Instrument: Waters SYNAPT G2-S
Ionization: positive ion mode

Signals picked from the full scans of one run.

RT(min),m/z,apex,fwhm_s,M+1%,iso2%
0.21,141.959,4.0e2,23,-,-
0.37,103.009,3.6e2,9,-,-
0.41,112.112,1.7e3,4,-,-
0.43,470.271,2.8e3,4,-,-
0.43,308.218,2.7e3,4,-,-
0.44,100.036,1.5e3,3,-,-
0.46,143.042,7.4e3,5,-,-
0.46,124.036,5.3e3,3,-,-
0.46,144.992,2.5e3,6,-,-
0.46,145.039,1.2e3,6,-,-
0.46,125.987,8.5e2,3,-,-
0.48,273.145,2.0e3,5,-,-
0.48,291.155,2.0e3,6,-,-
0.49,189.160,3.8e3,3,-,-
0.49,347.122,3.6e3,3,-,-
0.53,395.095,2.5e3,6,-,-
0.53,112.052,1.9e3,4,-,-
0.53,250.094,1.6e3,4,-,-
0.53,379.121,1.1e3,12,-,-
0.55,689.211,5.7e3,5,22,-
0.55,132.102,4.1e3,4,-,-
0.55,160.097,3.5e3,4,-,-
0.55,157.061,1.7e3,4,-,-
0.55,100.076,6.0e2,7,-,-
0.57,110.072,5.7e3,4,-,-
0.57,132.066,4.7e3,4,-,-
0.57,129.103,3.7e3,4,-,-
0.57,152.082,3.6e3,4,-,-
0.57,156.077,3.3e3,5,-,-
0.57,102.055,2.7e3,4,-,-
0.57,325.113,1.0e3,5,-,-
0.57,244.081,6.8e2,7,-,-
0.57,244.165,5.5e2,6,-,-
0.59,187.108,5.1e3,5,-,-
0.59,116.107,4.9e3,5,-,-
0.59,260.113,3.7e3,3,-,-
0.59,290.124,3.5e3,3,-,-
0.59,409.074,3.0e3,3,-,-
0.59,239.139,2.6e3,3,-,-
0.59,255.134,2.6e3,5,-,-
0.59,291.155,2.2e3,5,-,-
0.59,228.098,1.9e3,3,-,-
0.59,247.130,1.9e3,3,-,-
0.59,351.177,1.9e3,3,-,-
0.59,176.128,1.7e3,4,-,-
0.59,318.129,1.3e3,3,-,-
0.59,175.109,1.3e3,6,-,-
0.59,278.124,1.2e3,4,-,-
0.59,147.113,1.2e3,5,-,-
0.59,851.262,1.1e3,5,-,-
0.59,246.134,1.0e3,4,-,-
0.59,306.154,9.7e2,3,-,-
0.59,351.069,7.7e2,5,-,-
0.59,274.129,6.9e2,4,-,-
0.61,400.046,6.5e3,4,-,-
0.61,110.060,6.0e3,3,-,-
0.61,141.066,5.4e3,7,-,-
0.61,124.087,4.4e3,4,-,-
0.61,211.108,4.1e3,3,-,-
0.61,186.022,4.0e3,7,-,-
0.61,101.060,3.8e3,6,-,-
0.61,166.098,3.2e3,4,-,-
0.61,122.061,2.7e3,4,-,-
0.61,260.088,2.2e3,6,-,-
0.61,112.076,2.1e3,7,-,-
0.61,242.103,1.8e3,4,-,-
0.61,194.093,1.7e3,4,-,-
0.61,200.092,1.7e3,6,-,-
0.61,216.098,1.6e3,4,-,-
0.61,272.114,1.5e3,5,-,-
0.61,286.093,1.4e3,8,-,-
0.61,140.082,1.2e3,6,-,-
0.61,306.120,7.4e2,7,-,-
0.61,192.033,7.1e2,9,-,-
0.61,219.098,6.3e2,7,-,-
0.63,130.123,7.2e3,4,-,-
0.63,314.124,7.2e3,3,-,-
0.63,268.946,5.9e3,5,-,-
0.63,252.972,5.1e3,4,-,-
0.63,172.061,3.6e3,4,-,-
0.63,261.145,3.4e3,4,-,-
0.63,217.155,2.9e3,7,-,-
0.63,313.053,2.9e3,5,-,-
0.63,343.063,2.4e3,3,-,-
0.63,183.113,2.3e3,6,-,-
0.63,181.097,1.3e3,6,-,-
0.63,236.998,1.3e3,4,-,-
0.63,247.079,9.1e2,6,-,-
0.63,158.028,7.7e2,8,-,-
0.63,176.037,5.5e2,5,-,-
0.63,210.078,4.1e2,5,-,-
0.64,167.093,6.8e3,4,-,-
0.64,133.061,4.9e3,4,-,-
0.64,364.063,3.6e3,4,-,-
0.64,1029.292,3.4e3,7,46,-
0.64,1013.315,2.2e3,3,-,-
0.64,444.987,1.3e3,4,-,-
0.64,199.070,6.8e2,5,-,-
0.66,423.012,6.7e3,3,-,-
0.66,171.077,5.9e3,4,-,-
0.66,341.047,4.2e3,6,-,-
0.66,258.098,3.6e3,5,-,-
0.66,250.038,3.3e3,6,-,-
0.66,429.079,3.0e3,5,-,-
0.66,195.076,2.9e3,4,-,-
0.66,125.072,2.2e3,7,-,-
0.66,256.093,2.2e3,4,-,-
0.66,389.020,2.0e3,4,-,-
0.66,214.071,2.0e3,7,-,-
0.66,276.108,2.0e3,8,-,-
0.66,127.087,1.7e3,11,-,-
0.66,413.104,1.7e3,7,-,-
0.66,139.097,1.4e3,6,-,-
0.66,232.027,8.0e2,5,-,-
0.66,302.134,7.5e2,17,-,-
0.66,244.094,7.4e2,8,-,-
0.66,187.026,5.0e2,4,-,-
0.68,361.172,6.8e3,5,18,-
0.68,248.113,5.1e3,4,-,-
0.68,298.114,4.3e3,6,-,-
0.68,491.087,4.0e3,3,-,-
0.68,409.074,3.9e3,7,-,-
0.68,305.134,3.7e3,4,-,-
0.68,330.059,3.5e3,4,-,-
0.68,391.027,3.2e3,3,-,-
0.68,314.085,2.7e3,4,-,-
0.68,513.123,2.6e3,5,-,-
0.68,238.072,2.3e3,13,-,-
0.68,152.032,2.1e3,6,-,-
0.68,422.166,1.7e3,4,-,-
0.68,160.061,1.6e3,9,-,-
0.68,375.054,1.6e3,3,-,-
0.68,262.103,1.5e3,8,-,-
0.68,304.101,9.3e2,7,-,-
0.68,274.092,9.1e2,11,-,-
0.68,256.081,8.2e2,7,-,-
0.68,294.118,6.9e2,5,-,-
0.68,318.081,5.5e2,7,-,-
0.69,258.109,6.8e3,4,-,-
0.69,121.040,6.4e3,3,-,-
0.69,155.045,6.1e3,5,-,-
0.69,321.116,6.0e3,4,-,-
0.69,337.089,5.5e3,4,-,-
0.69,157.098,5.1e3,3,-,-
0.69,189.124,4.2e3,4,-,-
0.69,185.092,4.2e3,5,-,-
0.69,269.074,3.1e3,4,-,-
0.69,175.119,2.9e3,6,-,-
0.69,111.056,2.8e3,3,-,-
0.69,154.061,2.6e3,5,-,-
0.69,705.184,2.4e3,3,-,-
0.69,198.038,2.0e3,5,-,-
0.69,156.077,1.9e3,4,-,-
0.69,689.210,1.9e3,4,-,-
0.69,289.176,1.6e3,6,-,-
0.69,227.139,1.5e3,4,-,-
0.69,178.087,1.0e3,14,-,-
0.71,156.066,7.6e3,3,-,-
0.71,137.046,7.4e3,4,-,-
0.71,142.087,6.4e3,3,-,-
0.71,155.082,6.2e3,6,-,-
0.71,223.108,5.8e3,4,-,-
0.71,330.119,5.5e3,4,-,-
0.71,244.118,5.3e3,3,-,-
0.71,168.066,4.6e3,4,-,-
0.71,331.161,4.6e3,4,-,-
0.71,348.070,4.5e3,6,-,-
0.71,351.159,4.5e3,5,-,-
0.71,172.097,4.4e3,4,-,-
0.71,112.051,4.1e3,5,-,-
0.71,273.108,4.0e3,4,-,-
0.71,216.123,3.8e3,4,-,-
0.71,106.029,3.1e3,5,-,-
0.71,112.113,2.9e3,5,-,-
0.71,152.071,2.8e3,4,-,-
0.71,154.050,2.7e3,4,-,-
0.71,154.086,2.5e3,4,-,-
0.71,156.103,2.2e3,4,-,-
0.71,219.135,2.0e3,5,-,-
0.71,186.113,2.0e3,5,-,-
0.71,242.114,1.5e3,13,-,-
0.71,365.143,1.5e3,5,-,-
0.71,291.105,1.5e3,6,-,-
0.71,234.134,1.4e3,6,-,-
0.71,210.087,1.1e3,6,-,-
0.71,288.108,1.0e3,8,-,-
0.71,196.106,8.6e2,5,-,-
0.71,183.076,7.3e2,3,-,-
0.71,108.045,6.6e2,14,-,-
0.73,364.064,7.3e3,4,-,-
0.73,141.066,4.9e3,4,-,-
0.73,138.055,4.7e3,5,-,-
0.73,442.191,3.9e3,5,-,-
0.73,152.057,3.4e3,4,-,-
0.73,393.100,2.7e3,7,-,-
0.73,280.139,2.5e3,4,-,-
0.73,408.054,2.3e3,4,-,-
0.73,144.113,2.1e3,6,-,-
0.73,215.139,2.1e3,8,-,-
0.73,381.117,1.7e3,4,-,-
